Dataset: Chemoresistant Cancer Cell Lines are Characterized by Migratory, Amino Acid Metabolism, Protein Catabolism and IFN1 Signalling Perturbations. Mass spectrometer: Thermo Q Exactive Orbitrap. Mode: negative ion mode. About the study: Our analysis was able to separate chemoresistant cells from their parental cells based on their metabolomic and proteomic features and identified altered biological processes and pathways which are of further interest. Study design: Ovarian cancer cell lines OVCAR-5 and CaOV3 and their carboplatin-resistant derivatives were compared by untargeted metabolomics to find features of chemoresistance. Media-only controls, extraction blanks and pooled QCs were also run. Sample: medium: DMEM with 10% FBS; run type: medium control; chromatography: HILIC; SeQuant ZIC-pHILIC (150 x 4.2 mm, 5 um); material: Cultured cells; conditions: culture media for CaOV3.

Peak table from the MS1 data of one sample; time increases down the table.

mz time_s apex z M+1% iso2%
137.9536 1099 3.2e5 - - -
184.9676 1099 2.6e5 - - -
162.9598 1099 2.6e5 - - -
316.6917 1100 3.5e5 - - -
524.4606 1101 2.2e5 - - -
436.5506 1101 1.7e5 - - -
259.7825 1102 2.1e5 - - -
530.4534 1103 1.7e6 - - -
534.4487 1103 7.0e5 - - -
528.4559 1104 1.5e6 - - -
532.4511 1104 1.3e6 - - -
159.8865 1104 7.0e5 - - -
430.5578 1104 6.6e5 - - -
428.5598 1104 4.8e5 - - -
196.8316 1104 3.5e5 - - -
389.6909 1104 2.5e5 - - -
220.9012 1104 2.1e5 - - -
139.9505 1106 2.0e5 - - -
526.4585 1108 8.4e5 - - -
536.4465 1108 3.0e5 - - -
98.9336 1108 6.7e5 - - -
88.9877 1109 7.3e5 - - -
310.6982 1110 3.1e5 - - -
161.8843 1111 5.7e5 - - -
434.5530 1111 4.4e5 - - -
257.7848 1111 1.8e5 - - -
88.9878 1115 1.4e6 - - -
186.8861 1115 3.7e5 - - -
210.9720 1115 3.0e5 - - -
188.8839 1116 3.3e5 - - -
96.9598 1117 1.6e6 - - -
87.0081 1118 9.0e5 - - -
234.9830 1118 1.9e5 - - -
387.6930 1119 1.1e6 - - -
209.8274 1119 1.9e6 - - -
191.0338 1119 1.0e6 - - -
191.0426 1119 6.1e5 - - -
274.8006 1119 3.9e5 - - -
371.9737 1119 2.4e5 - - -
470.6321 1119 2.1e5 - - -
405.0279 1119 2.0e5 - - -
87.0083 1120 1.3e6 - - -
444.9673 1120 1.1e6 1 19 46
372.9699 1120 9.4e5 - - -
386.8159 1120 9.3e5 - - -
390.8113 1120 6.7e5 - - -
85.0292 1120 6.0e5 - - -
303.7302 1120 2.7e5 - - -
283.8008 1120 1.9e5 - - -
388.8136 1121 1.2e6 - - -
292.9126 1121 1.1e6 - - -
213.0009 1121 7.1e5 - - -
230.9991 1121 6.5e5 - - -
383.0463 1121 3.6e5 - - -
392.8088 1121 2.4e5 - - -
352.9044 1121 2.3e5 - - -
208.9429 1121 2.2e5 - - -
180.9808 1121 1.7e5 - - -
129.0191 1122 1.6e6 - - -
252.9319 1122 9.7e5 - - -
295.7681 1122 5.6e5 - - -
147.0296 1122 3.1e5 - - -
217.0157 1122 2.8e5 - - -
292.7841 1122 1.8e5 - - -
246.9768 1123 6.5e5 - - -
254.9292 1123 6.2e5 - - -
310.9691 1123 4.7e5 - - -
270.9072 1123 4.3e5 - - -
256.9285 1123 4.0e5 - - -
272.9403 1123 2.9e5 - - -
377.8506 1123 2.8e5 - - -
249.7818 1123 2.6e5 - - -
390.0358 1123 2.5e5 - - -
201.9650 1123 2.4e5 - - -
391.0320 1124 9.1e5 - - -
212.9890 1124 5.2e5 - - -
95.0060 1124 3.8e5 - - -
297.7654 1124 3.4e5 - - -
325.6914 1124 2.5e5 - - -
326.9336 1124 2.1e5 - - -
206.8360 1126 4.4e5 - - -
270.9433 1126 2.9e5 - - -
379.8480 1126 2.4e5 - - -
424.9016 1126 2.1e5 - - -
208.8334 1126 1.9e5 - - -
171.0659 1126 1.7e5 - - -
96.9694 1127 1.9e6 - - -
152.9173 1127 8.8e5 - - -
272.9048 1127 3.4e5 - - -
448.8682 1127 1.8e5 - - -
118.9417 1128 1.5e6 - - -
196.9313 1128 1.1e6 - - -
330.8406 1128 6.0e5 - - -
174.9370 1128 4.9e5 - - -
232.8736 1128 2.8e5 - - -
474.7577 1128 2.5e5 - - -
195.9259 1129 1.1e6 - - -
256.8492 1129 8.1e5 - - -
292.8947 1129 7.2e5 - - -
176.9165 1129 6.3e5 - - -
412.8436 1129 3.7e5 - - -
175.0245 1129 2.5e5 - - -
180.9422 1129 2.4e5 - - -
107.9338 1130 7.7e5 - - -
354.8083 1130 4.2e5 - - -
97.9592 1130 3.7e5 - - -
198.8647 1130 3.0e5 - - -
356.8051 1130 3.0e5 - - -
176.8839 1130 2.9e5 - - -
476.7547 1130 2.3e5 - - -
314.8769 1130 9.9e5 - - -
194.9031 1130 2.2e5 - - -
194.9563 1130 2.1e5 - - -
136.9522 1130 2.0e5 - - -
296.7803 1130 1.8e5 - - -
101.0241 1131 5.1e5 - - -
218.9048 1131 2.3e5 - - -
232.7875 1131 2.2e5 - - -
358.8032 1131 1.9e5 - - -
178.8900 1131 1.7e5 - - -
196.8558 1132 8.6e5 - - -
258.8468 1132 4.5e5 - - -
176.8920 1132 3.4e5 - - -
434.8255 1132 2.9e5 - - -
254.8936 1132 2.4e5 - - -
228.2046 1132 1.8e5 - - -
194.8582 1133 1.3e6 - - -
194.8926 1133 2.6e5 - - -
278.7969 1133 2.4e5 - - -
450.7918 1133 2.4e5 - - -
300.7583 1134 4.3e5 - - -
323.6938 1134 3.8e5 - - -
290.9819 1134 2.2e5 - - -
319.6984 1134 2.2e5 - - -
305.7281 1134 2.1e5 - - -
336.8584 1135 4.0e5 - - -
198.8533 1135 2.9e5 - - -
456.8079 1135 1.9e5 - - -
376.7975 1135 1.9e5 - - -
352.9064 1136 2.4e5 - - -
117.0747 1136 1.8e5 - - -
293.9968 1137 6.2e5 - - -
85.0292 1137 3.1e5 - - -
350.9071 1137 3.0e5 - - -
372.2212 1137 1.8e5 - - -
549.2959 1138 2.0e5 - - -
224.8016 1138 1.8e5 - - -
372.9699 1139 9.1e5 - - -
158.9342 1139 3.2e5 - - -
371.9738 1139 2.8e5 - - -
291.9190 1139 2.4e5 - - -
628.3525 1139 2.0e5 - - -
292.9125 1140 7.4e5 - - -
444.9677 1140 4.1e5 - - -
191.0481 1140 3.7e5 - - -
530.4533 1140 1.4e6 - - -
526.4582 1140 7.3e5 - - -
310.6981 1140 3.1e5 - - -
536.4467 1140 2.6e5 - - -
208.8335 1140 2.3e5 - - -
203.8140 1140 2.1e5 - - -
325.6913 1140 1.9e5 - - -
528.4558 1141 1.3e6 - - -
532.4510 1141 1.1e6 - - -
430.5576 1141 6.8e5 - - -
252.9425 1142 1.8e5 - - -
213.0013 1143 5.2e5 - - -
312.6969 1144 5.4e5 - - -
428.5597 1145 4.1e5 - - -
98.9666 1145 3.7e5 - - -
316.6915 1145 2.9e5 - - -
259.7824 1148 2.1e5 - - -
187.8662 1149 1.7e6 - - -
196.8317 1150 3.1e5 - - -
198.8294 1150 1.9e5 - - -
534.4486 1151 6.0e5 - - -
189.8643 1151 4.5e5 - - -
159.8865 1152 6.0e5 - - -
314.6945 1152 5.7e5 - - -
276.7987 1152 5.3e5 - - -
166.9569 1156 2.1e5 - - -
200.9860 1156 2.0e5 - - -
524.4607 1157 1.9e5 - - -
194.8337 1158 2.7e5 - - -
158.9438 1161 2.5e5 - - -
515.3290 1161 2.0e5 - - -
188.9390 1161 2.1e5 - - -
161.8843 1162 4.7e5 - - -
228.9314 1162 1.7e5 - - -
161.0088 1165 3.0e5 - - -
205.8116 1166 2.4e5 - - -
203.8140 1166 1.9e5 - - -
96.9353 1168 1.2e6 - - -
117.0190 1169 4.9e5 - - -
172.9576 1169 4.8e5 - - -
194.8765 1169 2.6e5 - - -
224.9155 1171 1.7e5 - - -
514.3266 1172 6.8e5 - - -
192.8787 1172 3.8e5 - - -
87.0085 1172 2.7e5 - - -
205.7996 1172 1.7e5 - - -
98.9666 1173 2.9e5 - - -
678.4991 1175 1.8e5 - - -
147.0296 1178 4.0e5 - - -
232.7391 1181 1.9e5 - - -
96.9598 1182 3.6e5 - - -
137.9536 1184 3.7e5 - - -
162.9598 1185 2.0e5 - - -
116.9593 1187 1.8e5 - - -
129.0191 1189 2.8e5 - - -
173.0088 1193 2.8e5 - - -
184.9676 1194 2.1e5 - - -
96.9694 1195 1.5e6 - - -
139.9505 1196 1.9e5 - - -
90.9711 1198 7.0e5 - - -
96.9598 1198 2.7e5 - - -
96.9694 1206 1.5e6 - - -
220.9017 1207 2.6e5 - - -
118.9333 1210 4.1e5 - - -
122.9673 1210 1.8e5 - - -
222.9146 1215 3.1e5 - - -
96.9598 1215 2.0e5 - - -
156.9429 1220 5.5e5 - - -
90.9711 1221 6.9e5 - - -
216.9808 1229 6.4e5 - - -
96.9598 1229 2.1e5 - - -
90.9711 1233 7.3e5 - - -
96.9694 1241 1.6e6 - - -
94.9804 1246 1.9e6 - - -
90.9711 1251 7.4e5 - - -
96.9694 1253 1.8e6 - - -
94.9804 1253 1.8e6 - - -
192.9193 1255 2.4e5 - - -
94.9804 1265 1.8e6 - - -
451.3279 1266 1.5e6 1 27 -
90.9711 1266 7.4e5 - - -
514.3263 1266 6.5e5 - - -
285.1539 1267 2.9e5 - - -
94.9804 1268 1.9e6 - - -
513.3282 1269 1.1e6 - - -
228.9806 1269 6.5e5 1 8 73
171.0748 1269 2.5e5 - - -
213.0031 1269 2.4e5 - - -
740.4965 1269 2.4e5 1 34 -
305.0473 1269 2.1e5 - - -
251.0410 1270 3.5e5 - - -
211.0062 1270 3.2e5 - - -
205.0503 1271 3.3e5 - - -
487.3047 1271 3.3e5 1 26 33
515.3281 1271 1.8e5 - - -
91.0398 1277 1.7e5 - - -
192.9193 1287 2.4e5 - - -
222.9146 1287 1.9e5 - - -
152.9268 1298 3.1e5 - - -
90.9711 1306 6.3e5 - - -
244.9940 1310 3.6e5 - - -
452.3312 1310 2.7e5 - - -
185.0903 1311 2.5e5 - - -
105.9356 1312 8.6e5 - - -
90.9711 1312 6.4e5 - - -
265.0567 1312 4.3e5 - - -
319.0628 1312 2.0e5 - - -
451.3278 1312 1.1e6 - - -
513.3281 1312 8.0e5 - - -
242.9963 1312 5.1e5 1 10 -
514.3268 1312 4.4e5 1 26 -
487.3047 1312 2.7e5 - - -
313.1853 1312 1.9e5 - - -
225.0216 1313 2.8e5 - - -
153.1121 1313 2.1e5 - - -
219.0659 1315 2.8e5 - - -
94.9804 1316 1.8e6 - - -
94.9804 1324 1.7e6 - - -
194.9460 1324 2.8e5 - - -
90.9711 1325 6.6e5 - - -
94.9804 1329 1.6e6 - - -
96.9353 1330 3.4e5 - - -
216.9279 1330 2.2e5 - - -
174.9467 1338 1.9e5 - - -
192.9194 1339 2.1e5 - - -
94.9804 1340 1.6e6 - - -
176.8933 1341 2.0e5 - - -
105.9356 1346 7.4e5 - - -
94.9804 1349 1.5e6 - - -
105.9356 1350 7.1e5 - - -
94.9804 1352 1.4e6 - - -
94.9928 1364 3.4e5 - - -
94.9804 1375 1.6e6 - - -
105.9356 1378 7.6e5 - - -
293.0630 1378 3.0e5 - - -
94.9804 1381 1.5e6 - - -
451.3278 1381 5.3e5 - - -
619.3031 1384 3.4e5 1 25 -
173.1334 1384 2.1e5 - - -
514.3269 1385 1.9e5 - - -
178.0594 1385 1.9e5 - - -
257.0864 1386 3.0e5 - - -
175.1089 1387 2.6e5 - - -
174.1008 1388 6.8e5 - - -
173.1195 1388 4.6e5 - - -
173.0915 1388 3.6e5 - - -
173.0835 1388 2.6e5 - - -
195.0859 1389 8.8e5 - - -
229.0614 1389 5.4e5 - - -
583.3268 1389 3.1e5 1 26 -
521.3263 1390 1.1e6 1 23 5
183.1123 1390 4.9e5 - - -
445.1921 1390 4.2e5 - - -
253.0280 1390 3.4e5 - - -
271.0809 1391 8.8e5 - - -
369.1975 1391 7.2e5 - - -
156.0776 1391 4.4e5 - - -
173.1164 1391 3.9e5 - - -
695.4377 1391 3.3e5 - - -
251.0938 1391 2.7e5 - - -
385.1621 1391 2.1e5 1 16 -
255.0250 1392 2.2e5 - - -
105.9356 1393 7.7e5 - - -
173.1293 1393 2.8e5 - - -
173.0743 1394 1.9e5 - - -
94.9804 1395 1.4e6 - - -
94.9928 1397 4.2e5 - - -
94.9804 1403 1.4e6 - - -
90.9711 1403 6.2e5 - - -
100.9853 1410 5.8e5 - - -
105.9356 1411 6.8e5 - - -
101.0242 1412 3.9e5 - - -
90.9711 1421 6.5e5 - - -
100.9854 1429 6.2e5 - - -
216.7951 1430 4.7e5 - - -
236.7586 1431 1.6e6 - - -
214.7976 1431 8.0e5 - - -
212.7999 1431 5.3e5 - - -
334.6570 1431 4.2e5 - - -
238.7561 1432 2.9e5 - - -
90.9711 1436 7.0e5 - - -
328.6642 1436 2.1e5 - - -
332.6594 1454 5.9e5 - - -
330.6618 1454 5.5e5 - - -
100.9854 1459 5.6e5 - - -
152.9268 1460 2.3e5 - - -
105.9357 1461 5.9e5 - - -
94.9804 1463 1.3e6 - - -
105.9356 1467 5.9e5 - - -
105.9356 1471 5.6e5 - - -
96.9694 1476 1.9e6 - - -
90.9711 1478 6.8e5 - - -
91.0398 1484 1.9e5 - - -
100.9854 1489 5.2e5 - - -
105.9356 1490 5.9e5 - - -
94.9928 1509 5.9e5 - - -
105.9356 1510 5.5e5 - - -
105.9357 1518 5.2e5 - - -
91.0398 1518 1.9e5 - - -
90.9711 1531 6.5e5 - - -
100.9854 1534 5.2e5 - - -
90.9711 1538 6.5e5 - - -
90.9712 1541 6.8e5 - - -
105.9356 1545 5.5e5 - - -
100.9853 1549 5.2e5 - - -
105.9357 1556 4.7e5 - - -
90.0275 1558 1.8e5 - - -
90.9711 1562 7.0e5 - - -
100.9853 1562 5.1e5 - - -
118.9333 1565 6.0e5 - - -
134.9609 1565 2.2e5 - - -
105.9356 1567 5.0e5 - - -
100.9853 1570 5.2e5 - - -
90.9711 1573 7.1e5 - - -
105.9356 1579 5.2e5 - - -
100.9854 1582 5.3e5 - - -
91.0398 1586 1.8e5 - - -
90.9711 1589 7.1e5 - - -
101.0242 1591 2.7e5 - - -
90.9711 1593 6.6e5 - - -
94.9804 1594 1.0e6 - - -
100.9854 1595 4.9e5 - - -
90.9711 1600 7.0e5 - - -
90.9711 1608 6.9e5 - - -
156.9428 1612 3.2e5 - - -
100.9853 1613 5.5e5 - - -
94.9804 1615 1.2e6 - - -
90.9711 1615 6.2e5 - - -
154.9471 1619 6.7e5 - - -
176.8253 1619 4.8e5 - - -
98.9666 1619 2.9e5 - - -
401.6627 1620 1.9e6 1 4 98
208.9342 1620 1.7e6 - - -
316.7258 1620 1.5e6 - - -
170.9966 1620 9.0e5 - - -
210.9312 1620 7.6e5 - - -
399.6650 1620 7.3e5 - - -
197.8518 1620 7.1e5 - - -
383.6970 1620 6.7e5 - - -
492.5934 1620 6.0e5 - - -
195.8548 1620 5.7e5 - - -
218.8277 1620 5.5e5 - - -
232.9243 1620 5.4e5 - - -
385.6950 1620 5.2e5 - - -
286.9114 1620 4.1e5 - - -
